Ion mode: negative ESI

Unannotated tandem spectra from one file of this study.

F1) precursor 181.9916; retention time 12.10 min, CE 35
strong (>30%): 163.0397 168.0061
medium (5-30%): 61.9702 101.0240 135.0448 136.9832 140.0172 164.0430 166.0268
weak (<5%): 121.0290 138.0918 139.0760 154.9903 163.0606

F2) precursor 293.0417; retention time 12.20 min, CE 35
strong (>30%): 229.0368
medium (5-30%): 230.0404 235.0788
weak (<5%): 163.0929 248.1336 251.0227 278.0163

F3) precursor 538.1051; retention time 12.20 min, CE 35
strong (>30%): 459.1086 495.0851
medium (5-30%): 168.8912 396.7871 433.0484 450.0512 460.1117 496.0881
weak (<5%): 254.8561 361.9987 477.0748 494.0767

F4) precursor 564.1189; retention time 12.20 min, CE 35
strong (>30%): 520.0914
medium (5-30%): 432.0390 476.0651 521.0943
weak (<5%): 477.0681

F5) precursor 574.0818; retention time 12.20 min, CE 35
strong (>30%): 538.1036
medium (5-30%): 539.1065

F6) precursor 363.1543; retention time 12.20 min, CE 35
strong (>30%): 345.1416
medium (5-30%): 138.0693 257.1541 346.1453
weak (<5%): 182.0633 258.1578 318.9519

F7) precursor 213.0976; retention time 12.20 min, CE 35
strong (>30%): 107.0970 151.0911 169.1033
medium (5-30%): 101.0342 109.0765 170.1068 195.0851
weak (<5%): 108.1004 152.0945

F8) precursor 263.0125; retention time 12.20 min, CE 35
strong (>30%): 183.0476
medium (5-30%): 146.0603 168.0230 184.0514
weak (<5%): 128.0480 145.0762

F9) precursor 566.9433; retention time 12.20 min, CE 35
strong (>30%): 331.9511 446.9931
medium (5-30%): 212.0018 447.9972 487.8757
weak (<5%): 241.9760 332.9533 372.0698 392.0591 445.8829 446.8859 447.8802 468.8673 469.8616

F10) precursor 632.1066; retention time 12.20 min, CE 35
strong (>30%): 564.1175
medium (5-30%): 565.1205
weak (<5%): 436.7795

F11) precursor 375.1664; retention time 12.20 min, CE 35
strong (>30%): 199.1175 331.1720 357.1536
medium (5-30%): 113.0361 155.1233 157.0300 175.0424 193.0546 313.1596 332.1757
weak (<5%): 263.0124 284.9967 315.1392 358.1572

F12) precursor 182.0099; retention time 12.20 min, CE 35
strong (>30%): 168.0231
medium (5-30%): 59.0202 61.9772 71.0213 101.0347 136.9974 163.0563 163.0774
weak (<5%): 89.0336 113.0359 121.0417 137.0745 138.0699 166.0437

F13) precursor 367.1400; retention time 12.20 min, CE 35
strong (>30%): 113.0367 175.0430
medium (5-30%): 191.0911 249.9824 263.9993 299.0750 323.1332 348.1465 348.2088 349.1275
weak (<5%): 114.0402 157.0308 234.1043 324.1369

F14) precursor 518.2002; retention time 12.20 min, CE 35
strong (>30%): 342.1514 364.1164
medium (5-30%): 173.0431 175.0436 188.0681 335.0722 343.1544 365.1208 484.2083
weak (<5%): 182.0113 194.0663 383.0558 502.9948

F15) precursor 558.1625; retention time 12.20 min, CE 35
strong (>30%): 468.1657 513.1627 514.1709
medium (5-30%): 383.1918 511.8293 515.1744 522.0360
weak (<5%): 469.1690 489.8283 511.8897 512.6770 541.2130

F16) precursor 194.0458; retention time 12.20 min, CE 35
strong (>30%): 149.9945

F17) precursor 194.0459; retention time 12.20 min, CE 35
strong (>30%): 149.9521

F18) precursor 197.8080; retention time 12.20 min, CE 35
strong (>30%): 116.9261 135.8990 153.0886 153.8994 162.8352
medium (5-30%): 117.9263 152.8996 153.0522 154.0586 154.8916 160.8383 182.0187 182.0293 183.0117

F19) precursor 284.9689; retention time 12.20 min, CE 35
strong (>30%): 225.9550 240.9785 269.9449
medium (5-30%): 160.9852 168.0274 188.9802 216.0274 221.0064 239.9027 241.9820 270.9482
weak (<5%): 154.0266 244.9288 267.1236

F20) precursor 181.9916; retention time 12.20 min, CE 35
strong (>30%): 151.0397 168.0061
medium (5-30%): 59.0135 61.9703 71.0135 101.0240 121.0292 136.9832 137.0605 137.0969 152.0426 163.0398 163.0608 167.0348

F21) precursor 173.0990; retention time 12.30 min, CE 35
strong (>30%): 111.0448
medium (5-30%): 154.9822
weak (<5%): 129.0336 129.1006 130.0684

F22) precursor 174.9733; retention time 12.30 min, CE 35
strong (>30%): 130.9151
medium (5-30%): 146.9341

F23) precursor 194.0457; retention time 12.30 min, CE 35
strong (>30%): 149.9382
weak (<5%): 151.0905

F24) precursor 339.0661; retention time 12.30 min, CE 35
strong (>30%): 259.0643
medium (5-30%): 260.0113
weak (<5%): 153.0016

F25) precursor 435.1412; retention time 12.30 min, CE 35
strong (>30%): 193.0349
medium (5-30%): 175.0243 236.0771 259.1547 277.1222 389.0850 392.2295 398.9385 398.9768 418.2092
weak (<5%): 212.0018 254.9814 260.8731 304.9137

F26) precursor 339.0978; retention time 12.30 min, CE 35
strong (>30%): 259.1334
medium (5-30%): 153.0814 260.1371

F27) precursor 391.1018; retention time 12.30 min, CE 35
strong (>30%): 193.0691 215.0531 373.0892
medium (5-30%): 134.0502 135.0193 139.0145 149.0751 175.0416 200.0282 231.0860 275.0800 287.0811 303.0775 331.0750

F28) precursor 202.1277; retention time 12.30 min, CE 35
strong (>30%): 130.0995 158.1334
medium (5-30%): 114.1031 140.1212 159.1370
weak (<5%): 183.1198 184.1153

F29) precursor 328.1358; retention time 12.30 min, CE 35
strong (>30%): 113.0357 152.0867 175.0420
medium (5-30%): 95.0235 311.1800
weak (<5%): 85.0385 103.0140 114.0392 153.0901 176.0454 310.1228 310.1962

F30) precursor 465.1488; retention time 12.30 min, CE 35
strong (>30%): 289.1005
medium (5-30%): 290.1042 327.1045
weak (<5%): 245.1068

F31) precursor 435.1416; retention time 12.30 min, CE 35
strong (>30%): 193.0351 392.2299 418.2092
medium (5-30%): 175.0243 259.0607 259.1547 260.8730 304.9137 320.9075 366.9064 367.1033 367.7681 389.0852 389.8667

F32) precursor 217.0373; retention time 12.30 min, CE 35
strong (>30%): 137.0726
medium (5-30%): 79.9637 80.9717 96.9681 138.0762
weak (<5%): 127.8812

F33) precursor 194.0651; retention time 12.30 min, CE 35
strong (>30%): 149.9716
weak (<5%): 151.0082

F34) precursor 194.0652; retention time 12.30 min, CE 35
strong (>30%): 150.0223

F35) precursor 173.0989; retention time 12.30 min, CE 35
strong (>30%): 111.0595
weak (<5%): 129.0839 129.1221

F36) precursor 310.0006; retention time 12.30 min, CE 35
strong (>30%): 242.0126
medium (5-30%): 243.0160
weak (<5%): 292.0315

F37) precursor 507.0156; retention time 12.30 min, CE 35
strong (>30%): 242.0124
medium (5-30%): 243.0154
weak (<5%): 162.0555

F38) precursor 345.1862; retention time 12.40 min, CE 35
strong (>30%): 113.0327 327.1735
medium (5-30%): 129.0290 157.0268 175.0389 193.0514 227.1480 265.1523 285.1593 308.9355 308.9897 328.1770
weak (<5%): 265.1308 269.1625

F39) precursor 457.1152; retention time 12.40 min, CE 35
strong (>30%): 144.0296
medium (5-30%): 206.0136 242.0124 360.0705
weak (<5%): 145.0326 263.9945 279.9895 281.1017 377.9276 390.0974 410.0484 411.0490 411.9256 413.0399

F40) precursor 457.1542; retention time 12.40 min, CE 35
strong (>30%): 144.0400
medium (5-30%): 206.0300 217.0342 242.0320
weak (<5%): 145.0433 193.0494 254.9783 281.1249 360.1010 390.1286 410.0833 411.0852 411.9602 421.0416

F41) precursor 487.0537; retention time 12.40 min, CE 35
strong (>30%): 367.1033
medium (5-30%): 311.0768 368.1068 389.7700
weak (<5%): 173.0455 212.0018 274.8244 343.9145 419.1924 427.1978 440.9778 441.1074 450.0009 452.0017

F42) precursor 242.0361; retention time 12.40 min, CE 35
strong (>30%): 162.0714
medium (5-30%): 79.9650 80.9729 160.0556 163.0750 174.9728
weak (<5%): 178.0680

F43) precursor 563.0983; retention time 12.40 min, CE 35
strong (>30%): 212.0018 325.9030 541.1896 541.6915
medium (5-30%): 213.0050 344.9203 347.9159 349.9114 443.1933 466.0506 517.8462 532.1853 533.0059 542.1907

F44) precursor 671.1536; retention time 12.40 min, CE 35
strong (>30%): 242.0302
medium (5-30%): 243.0340 360.0979 591.2541 625.1245 635.0787
weak (<5%): 242.0603 428.1114 591.0936 592.0846 592.2582 626.1262 636.0843

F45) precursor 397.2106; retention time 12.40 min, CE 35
strong (>30%): 339.1336
medium (5-30%): 340.0749
weak (<5%): 295.1337 295.1582

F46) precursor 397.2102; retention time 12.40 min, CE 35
strong (>30%): 339.1989
medium (5-30%): 295.1693 340.2032

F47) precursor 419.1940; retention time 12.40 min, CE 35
strong (>30%): 141.0317 185.0621
medium (5-30%): 189.0962 211.0803 229.0926 233.1262 255.1107 273.1225 277.1570 295.1693 299.1410 317.1532 321.1866 343.1712

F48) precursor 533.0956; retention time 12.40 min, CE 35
strong (>30%): 357.0622
medium (5-30%): 294.9737 358.0653 412.7602 413.1449 464.7761
weak (<5%): 212.0018 390.7704 391.7670 414.1487 436.2196 487.0053 514.9696

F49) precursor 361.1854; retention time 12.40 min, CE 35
strong (>30%): 113.0356 175.0420 242.0364 301.1582 343.1727
medium (5-30%): 157.0297 162.0721 184.0560 187.0253 191.0625 282.0125 285.1619 301.0813 315.9666

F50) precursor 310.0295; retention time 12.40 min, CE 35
strong (>30%): 242.0353
medium (5-30%): 113.0346 193.0532 243.0389
weak (<5%): 124.0185 145.0749 175.0409 195.0842 242.9663 292.0589 293.1785

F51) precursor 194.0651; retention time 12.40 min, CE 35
strong (>30%): 150.0516

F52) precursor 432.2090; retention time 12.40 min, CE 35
strong (>30%): 113.0370 175.0433 256.1604 293.0686 365.2175 414.1964
medium (5-30%): 242.0376 256.9998 257.1640 270.0330 305.0523 372.1754 385.9591 415.2008

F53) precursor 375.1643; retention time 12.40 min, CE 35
strong (>30%): 113.0338 199.1152 313.1577 331.1699 357.1514
medium (5-30%): 125.1077 137.1089 157.0278 175.0401 193.0524 218.0331 242.0346 332.1738 356.2404

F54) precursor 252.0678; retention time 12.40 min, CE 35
strong (>30%): 156.0259
weak (<5%): 157.0292

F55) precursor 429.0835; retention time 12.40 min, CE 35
strong (>30%): 175.0244 212.0019 238.1375 253.0503 392.9272
medium (5-30%): 113.0241 149.0816 237.1340 253.1440 294.9441 326.1898 360.9497 384.1950 384.8869

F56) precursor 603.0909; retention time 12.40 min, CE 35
strong (>30%): 242.0122
weak (<5%): 243.0155

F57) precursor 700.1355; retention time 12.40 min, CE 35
strong (>30%): 242.0121 360.0694
medium (5-30%): 243.0156 338.0873 339.0651 361.0726

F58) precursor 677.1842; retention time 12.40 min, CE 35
strong (>30%): 338.0874
medium (5-30%): 242.0121 339.0905 641.0353
weak (<5%): 619.0537

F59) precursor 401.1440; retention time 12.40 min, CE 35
strong (>30%): 175.0382 225.0950 383.1312
medium (5-30%): 113.0319 149.0717 166.0761 193.0505 225.1311 226.0986 339.1374 384.1352
weak (<5%): 157.0259 242.0327 383.2039

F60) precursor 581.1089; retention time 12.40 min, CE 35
strong (>30%): 242.0123
medium (5-30%): 243.0157
weak (<5%): 501.1432

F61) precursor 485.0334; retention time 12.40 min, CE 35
strong (>30%): 242.0123
medium (5-30%): 243.0158 321.9691 428.0762 439.0553
weak (<5%): 310.0029 450.0599

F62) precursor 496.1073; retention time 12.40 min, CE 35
strong (>30%): 428.1127 450.0966
medium (5-30%): 429.1160 451.1001
weak (<5%): 460.0249

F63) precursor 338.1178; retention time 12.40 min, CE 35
strong (>30%): 113.0324 259.1307
medium (5-30%): 153.0789 162.0688 175.0388
weak (<5%): 114.0359

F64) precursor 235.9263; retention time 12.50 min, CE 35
strong (>30%): 101.9389
medium (5-30%): 116.9261 123.0037 146.9280 156.9929 191.0647 191.0765 193.0803 193.0924 211.0894 218.8956
weak (<5%): 209.9330 218.8616 218.8748

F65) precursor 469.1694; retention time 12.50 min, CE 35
strong (>30%): 401.1808
medium (5-30%): 402.1841
weak (<5%): 378.8872 400.1301 431.0642 433.0651

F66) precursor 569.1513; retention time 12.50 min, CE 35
strong (>30%): 549.1435
medium (5-30%): 393.1191 480.1501 482.1457 500.7422 501.7995 510.1403 511.1029 512.1026 522.9487 524.1552 525.1534 540.9584 550.1470

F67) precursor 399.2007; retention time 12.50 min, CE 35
strong (>30%): 223.1132 339.1347 355.1699 361.1809 381.1879
medium (5-30%): 153.1034 175.0380 193.0505 193.0996 205.1395 281.1627 362.1846 381.1494 382.1915

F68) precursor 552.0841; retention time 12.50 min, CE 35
strong (>30%): 358.9754 447.0277 464.0300 473.0876 494.0773
medium (5-30%): 270.9231 314.9494 403.0014 448.0309 450.0511 463.0225 491.0539 495.0804 507.0488

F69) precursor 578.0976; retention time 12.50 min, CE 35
strong (>30%): 534.0705
medium (5-30%): 446.0182 476.0650 490.0444 520.0913 535.0737 540.1008
weak (<5%): 401.9922 491.0478 542.0990

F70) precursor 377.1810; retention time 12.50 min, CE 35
strong (>30%): 201.1324 359.1686
medium (5-30%): 113.0353 157.0293 175.0416 183.1202 193.0539 202.1360 360.1890
weak (<5%): 129.0317 139.0171 139.1262 315.1747 317.1542

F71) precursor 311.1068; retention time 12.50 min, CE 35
strong (>30%): 193.0535
medium (5-30%): 113.0349 174.9725 175.0412 231.0992 242.9664 243.0391
weak (<5%): 131.0469 145.0752 194.0573 242.0357 243.1465 266.8929 282.9023

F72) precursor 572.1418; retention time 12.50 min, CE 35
strong (>30%): 482.1451 527.1427
medium (5-30%): 331.9513 439.1267 454.1139 483.1490 515.1028 528.1462
weak (<5%): 440.1301 473.8825 514.1018 536.1087

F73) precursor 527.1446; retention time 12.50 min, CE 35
strong (>30%): 453.1429 483.1530 509.1326
medium (5-30%): 437.1479 454.1451 458.7593 458.8187 465.1428 469.1381 484.1560 491.1221 491.9671 510.1355
weak (<5%): 421.1530

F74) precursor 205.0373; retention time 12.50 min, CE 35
strong (>30%): 80.9728 125.0726
medium (5-30%): 79.9649 88.0481 96.9693 123.0568 125.8851 141.0691 161.8653
weak (<5%): 113.0351 125.0363 126.0761

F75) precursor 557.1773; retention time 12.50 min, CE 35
strong (>30%): 511.1703
medium (5-30%): 512.1737

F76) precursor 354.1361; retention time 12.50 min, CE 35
strong (>30%): 238.0174 274.1716
medium (5-30%): 158.0531 173.0780 239.0211
weak (<5%): 113.0359 175.0422 179.0891 275.1752

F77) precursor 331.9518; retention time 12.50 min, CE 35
strong (>30%): 212.0018
medium (5-30%): 213.0054
weak (<5%): 253.0714

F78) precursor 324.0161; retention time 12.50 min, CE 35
strong (>30%): 96.9598 212.0019
medium (5-30%): 160.8417 162.8387 180.9120 203.0015 245.0815 255.1348 256.9434 277.9895 280.0975 288.9000 306.0845 309.0639

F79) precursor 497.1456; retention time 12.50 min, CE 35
strong (>30%): 453.1504
medium (5-30%): 391.1452 407.1414 435.1388 454.1538 479.1325
weak (<5%): 389.1292 392.1473 439.1344

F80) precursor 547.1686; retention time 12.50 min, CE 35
strong (>30%): 501.1416 510.1404 511.1425 518.2250
medium (5-30%): 446.0180 502.1461 502.2774 504.1434 512.1433 530.2247
weak (<5%): 240.1349 427.1958 490.0439 510.0528

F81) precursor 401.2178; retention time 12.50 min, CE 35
strong (>30%): 383.2049
medium (5-30%): 113.0330 129.0294 157.0271 175.0394 189.1444 193.0516 225.0955 225.1325 264.9440 283.1799 341.1902 384.2084
weak (<5%): 343.1698

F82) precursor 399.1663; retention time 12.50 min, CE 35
strong (>30%): 355.1394 381.1551
medium (5-30%): 152.0837 153.0916 157.0135 175.0243 193.0348 205.1230 223.0949 281.1390 339.1058 361.1500 381.1169 382.1589

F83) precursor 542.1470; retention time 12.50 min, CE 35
strong (>30%): 409.1206 452.1429 497.1443
medium (5-30%): 350.1021 367.1405 410.1238 424.1090 453.1460 498.1468
weak (<5%): 364.0824 439.1341 440.1060 462.1487 496.0588

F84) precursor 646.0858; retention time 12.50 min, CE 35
strong (>30%): 578.0967
medium (5-30%): 548.2356 579.0997
weak (<5%): 232.8736 470.9937 515.7062 525.6848 565.6772 589.2079

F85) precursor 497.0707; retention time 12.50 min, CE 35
strong (>30%): 429.0821
medium (5-30%): 320.9957 377.1451 400.0014 416.7285 430.0852 462.0023
weak (<5%): 175.0241 212.0016 253.0506 377.0218 398.7833 399.1261 416.7558

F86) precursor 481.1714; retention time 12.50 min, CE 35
strong (>30%): 203.0088 379.1296 405.1479 423.1601 435.1610 437.1768
medium (5-30%): 233.0222 247.0392 291.0693 305.0979 335.0994 347.1006 380.1332 436.1657

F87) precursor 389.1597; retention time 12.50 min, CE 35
strong (>30%): 286.1465 329.1324 330.1401 371.1466
medium (5-30%): 285.1386 287.1501 313.1362 317.1312 320.9158 331.1440 372.1501
weak (<5%): 215.0512 371.0091 389.1594

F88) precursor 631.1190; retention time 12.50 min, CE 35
strong (>30%): 585.1142
medium (5-30%): 564.1172 586.1172 596.0323
weak (<5%): 436.7803 532.7025 552.0827

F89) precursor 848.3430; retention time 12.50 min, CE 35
strong (>30%): 397.2122 525.1428 641.2367 658.2403 729.2969 746.3007
medium (5-30%): 570.1808 597.2073 701.2635 730.3002 745.2933 747.3042 773.3267 790.3313

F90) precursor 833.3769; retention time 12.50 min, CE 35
strong (>30%): 397.2121
medium (5-30%): 339.2014 398.2153

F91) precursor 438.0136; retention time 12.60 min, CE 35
strong (>30%): 392.0069 420.0023
medium (5-30%): 274.9496 371.1343 393.0093 421.0042
weak (<5%): 256.9390 261.1336 263.0900 339.9912 358.0023 391.0913 394.0221 401.0748
